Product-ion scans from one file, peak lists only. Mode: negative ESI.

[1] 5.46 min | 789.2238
> 216.213 = 100
> 528.832 = 18
> 605.995 = 20
> 734.250 = 17

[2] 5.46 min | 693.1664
> 61.422 = 25
> 70.637 = 18
> 90.281 = 25
> 181.318 = 23
> 216.645 = 100
> 256.161 = 23
> 288.911 = 21
> 465.315 = 21

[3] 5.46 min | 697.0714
> 53.914 = 27
> 77.018 = 25
> 92.916 = 26
> 216.990 = 100
> 406.927 = 26

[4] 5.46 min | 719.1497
> 51.966 = 20
> 96.960 = 58
> 216.034 = 100
> 343.675 = 23
> 381.154 = 22
> 396.271 = 23
> 403.476 = 20
> 456.014 = 21
> 488.953 = 19
> 495.520 = 19
> 606.936 = 21

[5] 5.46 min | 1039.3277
> 83.174 = 20
> 117.596 = 33
> 123.454 = 23
> 130.195 = 24
> 173.360 = 27
> 216.676 = 100
> 304.892 = 24
> 671.234 = 25
> 850.714 = 27

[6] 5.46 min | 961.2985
> 114.079 = 75
> 125.974 = 68
> 151.030 = 91
> 282.840 = 76
> 338.292 = 84
> 704.810 = 86
> 941.272 = 100

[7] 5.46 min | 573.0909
> 59.014 = 4
> 69.034 = 4
> 71.014 = 2
> 96.960 = 3
> 99.009 = 2
> 99.926 = 40
> 100.934 = 3
> 115.921 = 31
> 116.928 = 100
> 117.928 = 4
> 174.934 = 2
> 184.918 = 3
> 185.008 = 2
> 309.043 = 2
> 387.166 = 2
> 451.070 = 8
> 469.080 = 3
> 487.093 = 3
> 493.079 = 6
> 511.092 = 6
> 529.091 = 6
> 573.092 = 10

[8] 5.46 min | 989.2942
> 107.056 = 83
> 215.035 = 77
> 254.817 = 76
> 321.743 = 96
> 483.300 = 100
> 559.796 = 94

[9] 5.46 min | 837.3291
> 60.915 = 17
> 61.940 = 19
> 193.967 = 19
> 216.013 = 100

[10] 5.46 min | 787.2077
> 139.059 = 21
> 185.977 = 17
> 216.166 = 100
> 273.045 = 17

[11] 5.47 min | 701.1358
> 117.606 = 74
> 251.128 = 100
> 261.469 = 78
> 622.103 = 78

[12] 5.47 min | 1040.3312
> 128.971 = 50
> 185.911 = 46
> 303.840 = 100
> 448.549 = 43
> 469.378 = 54
> 586.305 = 51
> 859.844 = 47

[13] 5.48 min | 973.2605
> 141.118 = 29
> 216.096 = 100
> 216.122 = 55
> 235.807 = 25

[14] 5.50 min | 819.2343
> 63.069 = 26
> 108.022 = 40
> 132.159 = 25
> 217.073 = 100
> 228.114 = 27
> 308.787 = 26
> 346.406 = 29
> 536.919 = 33
> 539.919 = 27
> 746.166 = 25

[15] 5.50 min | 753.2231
> 79.363 = 19
> 93.142 = 17
> 155.682 = 17
> 183.681 = 23
> 188.250 = 18
> 215.850 = 100
> 456.851 = 19

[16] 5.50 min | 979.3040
> 68.235 = 81
> 90.692 = 77
> 91.744 = 86
> 122.196 = 79
> 133.568 = 90
> 155.820 = 86
> 223.605 = 96
> 831.201 = 100

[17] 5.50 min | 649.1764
> 74.289 = 25
> 111.363 = 26
> 125.845 = 26
> 134.488 = 24
> 209.974 = 27
> 217.450 = 100
> 310.083 = 26

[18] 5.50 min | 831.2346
> 213.832 = 27
> 215.913 = 100
> 218.959 = 18
> 219.065 = 22
> 252.099 = 20
> 303.838 = 24
> 364.948 = 22
> 537.077 = 22
> 651.333 = 24
> 736.628 = 28
> 794.683 = 23
> 820.018 = 24

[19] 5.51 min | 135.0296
> 57.469 = 66
> 58.336 = 62
> 75.009 = 100
> 88.588 = 66
> 90.731 = 61
> 122.022 = 59
> 131.676 = 60
> 135.029 = 59

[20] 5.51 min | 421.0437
> 59.014 = 1
> 99.926 = 11
> 100.933 = 2
> 115.921 = 23
> 116.928 = 100
> 117.929 = 3
> 150.032 = 3
> 165.055 = 2
> 184.917 = 1
> 195.066 = 1
> 317.033 = 3
> 335.043 = 3
> 377.054 = 4
> 421.044 = 8

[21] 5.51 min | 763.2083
> 87.973 = 21
> 215.895 = 100
> 304.849 = 24
> 600.157 = 25

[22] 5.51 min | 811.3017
> 100.992 = 25
> 215.940 = 100
> 215.966 = 65
> 321.397 = 32
> 463.832 = 28
> 574.151 = 32
> 749.571 = 30
> 749.827 = 32

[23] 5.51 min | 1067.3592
> 101.968 = 82
> 109.867 = 88
> 116.126 = 80
> 122.832 = 78
> 146.041 = 79
> 184.908 = 94
> 303.831 = 100
> 498.276 = 92
> 693.981 = 82
> 759.722 = 87
> 1060.997 = 99

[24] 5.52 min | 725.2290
> 120.148 = 86
> 163.039 = 100
> 224.765 = 90
> 603.045 = 98

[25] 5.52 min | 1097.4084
> 80.028 = 24
> 173.812 = 25
> 216.123 = 50
> 216.147 = 100
> 216.821 = 27
> 336.077 = 30
> 495.721 = 26
> 1075.225 = 33

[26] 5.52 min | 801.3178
> 136.809 = 34
> 155.616 = 36
> 218.648 = 100
> 297.443 = 37
> 381.584 = 36
> 398.629 = 34
> 406.162 = 34

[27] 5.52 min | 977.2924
> 74.646 = 82
> 78.481 = 73
> 81.049 = 67
> 82.692 = 81
> 113.191 = 81
> 209.846 = 80
> 303.853 = 100

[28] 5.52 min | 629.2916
> 123.045 = 100
> 207.102 = 79
> 218.895 = 32
> 289.912 = 35
> 303.198 = 38

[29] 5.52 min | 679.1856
> 192.787 = 17
> 193.043 = 20
> 215.770 = 100
> 320.040 = 19
> 323.854 = 18
> 375.376 = 20
> 461.842 = 21

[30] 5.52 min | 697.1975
> 116.928 = 37
> 147.861 = 34
> 216.049 = 100
> 216.074 = 66
> 288.844 = 33
> 307.129 = 33

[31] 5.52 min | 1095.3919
> 83.404 = 30
> 91.382 = 27
> 96.742 = 28
> 111.743 = 31
> 140.716 = 29
> 185.575 = 25
> 216.411 = 100
> 590.454 = 36
> 689.671 = 33
> 865.789 = 35

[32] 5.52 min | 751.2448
> 191.056 = 100
> 217.003 = 58
> 337.096 = 22
> 494.837 = 18
> 547.405 = 18

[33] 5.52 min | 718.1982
> 53.949 = 37
> 57.926 = 37
> 102.114 = 45
> 160.111 = 42
> 191.056 = 100
> 243.206 = 50
> 378.331 = 50

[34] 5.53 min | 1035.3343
> 74.061 = 81
> 161.024 = 100
> 435.779 = 81
> 446.247 = 95

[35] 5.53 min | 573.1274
> 59.014 = 1
> 99.926 = 15
> 100.933 = 2
> 115.920 = 28
> 116.928 = 100
> 117.928 = 3
> 141.936 = 1
> 184.918 = 3
> 451.109 = 2
> 469.117 = 2
> 487.128 = 3
> 493.118 = 2
> 511.130 = 1
> 529.138 = 6
> 537.108 = 1
> 573.127 = 18

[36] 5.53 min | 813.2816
> 64.007 = 73
> 150.077 = 76
> 391.878 = 85
> 637.573 = 100
> 785.432 = 93

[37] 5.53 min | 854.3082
> 65.218 = 17
> 69.327 = 17
> 72.179 = 16
> 216.206 = 100
> 236.644 = 17
> 300.923 = 18
> 624.829 = 18

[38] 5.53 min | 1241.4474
> 123.045 = 100
> 160.917 = 55
> 207.103 = 95
> 369.153 = 60
> 544.763 = 56
> 832.652 = 64
> 1145.592 = 62

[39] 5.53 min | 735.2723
> 86.085 = 86
> 97.115 = 70
> 172.068 = 70
> 347.997 = 73
> 355.427 = 76
> 390.153 = 72
> 577.131 = 78
> 629.752 = 100

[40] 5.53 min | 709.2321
> 76.922 = 43
> 86.971 = 42
> 123.045 = 54
> 149.045 = 100
> 191.057 = 44
> 212.822 = 51
> 217.973 = 73
> 217.997 = 84
> 362.200 = 42

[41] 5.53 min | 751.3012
> 76.056 = 35
> 96.960 = 100
> 146.838 = 35
> 337.151 = 69
> 484.651 = 38
> 601.154 = 39

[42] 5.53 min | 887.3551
> 70.386 = 99
> 71.856 = 85
> 72.205 = 82
> 218.565 = 90
> 303.830 = 95
> 825.293 = 100

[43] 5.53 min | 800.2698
> 57.467 = 75
> 72.717 = 75
> 91.900 = 74
> 120.471 = 83
> 164.056 = 100
> 229.896 = 88

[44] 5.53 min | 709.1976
> 57.707 = 31
> 72.221 = 24
> 81.275 = 27
> 102.226 = 25
> 138.322 = 25
> 139.205 = 23
> 140.608 = 23
> 148.740 = 23
> 171.917 = 26
> 216.760 = 100
> 219.188 = 23
> 393.604 = 34

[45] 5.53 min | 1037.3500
> 161.025 = 78
> 229.069 = 69
> 550.509 = 92
> 623.204 = 100
> 927.210 = 72

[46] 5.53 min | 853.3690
> 135.838 = 84
> 178.154 = 93
> 191.804 = 77
> 240.914 = 97
> 247.798 = 100
> 729.717 = 94

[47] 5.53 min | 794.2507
> 178.995 = 66
> 243.162 = 81
> 256.149 = 73
> 303.852 = 83
> 355.306 = 84
> 518.425 = 78
> 574.027 = 91
> 717.609 = 100

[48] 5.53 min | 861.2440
> 85.076 = 84
> 219.083 = 72
> 266.205 = 79
> 349.732 = 93
> 548.479 = 82
> 681.451 = 100

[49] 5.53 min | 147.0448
> 55.367 = 92
> 61.228 = 96
> 61.367 = 83
> 69.689 = 88
> 90.872 = 100
> 114.238 = 86
> 124.250 = 87

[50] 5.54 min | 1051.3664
> 137.117 = 46
> 211.926 = 52
> 217.869 = 100
> 217.893 = 97
> 734.125 = 55
> 859.924 = 48

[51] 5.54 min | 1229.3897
> 89.298 = 28
> 90.193 = 25
> 99.088 = 25
> 216.590 = 61
> 216.614 = 100
> 219.038 = 32

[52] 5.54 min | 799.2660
> 95.027 = 16
> 175.958 = 18
> 216.193 = 100
> 222.034 = 15
> 232.191 = 18
> 580.603 = 20

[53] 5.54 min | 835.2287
> 70.523 = 91
> 143.654 = 92
> 256.975 = 91
> 401.070 = 100

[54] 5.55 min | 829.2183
> 113.024 = 18
> 215.960 = 100
> 270.016 = 20
> 745.989 = 20

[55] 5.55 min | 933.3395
> 179.162 = 83
> 225.138 = 100
> 353.733 = 91
> 652.601 = 93

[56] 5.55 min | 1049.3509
> 147.008 = 69
> 184.798 = 78
> 214.176 = 80
> 303.834 = 100
> 456.542 = 85

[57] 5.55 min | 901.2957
> 84.308 = 22
> 137.174 = 20
> 156.316 = 20
> 157.551 = 21
> 216.510 = 100
> 410.172 = 24
> 436.115 = 25

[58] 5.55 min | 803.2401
> 245.946 = 93
> 303.840 = 100
> 340.778 = 92
> 364.834 = 96
> 367.400 = 89
> 410.897 = 88

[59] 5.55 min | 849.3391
> 78.102 = 66
> 80.116 = 81
> 214.004 = 84
> 224.758 = 100
> 649.057 = 76

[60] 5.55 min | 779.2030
> 84.544 = 30
> 85.767 = 26
> 152.013 = 31
> 181.995 = 35
> 216.346 = 51
> 216.378 = 100
> 216.399 = 77
> 400.575 = 30
> 695.791 = 35

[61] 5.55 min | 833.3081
> 72.517 = 23
> 79.661 = 25
> 134.616 = 27
> 142.233 = 28
> 216.367 = 100
> 216.395 = 67
> 216.414 = 56
> 273.510 = 29
> 535.598 = 25

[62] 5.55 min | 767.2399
> 159.031 = 43
> 162.807 = 22
> 165.184 = 19
> 191.056 = 25
> 194.136 = 20
> 215.999 = 100
> 391.390 = 21

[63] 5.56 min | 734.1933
> 215.972 = 100
> 290.022 = 23
> 463.872 = 23
> 658.068 = 22
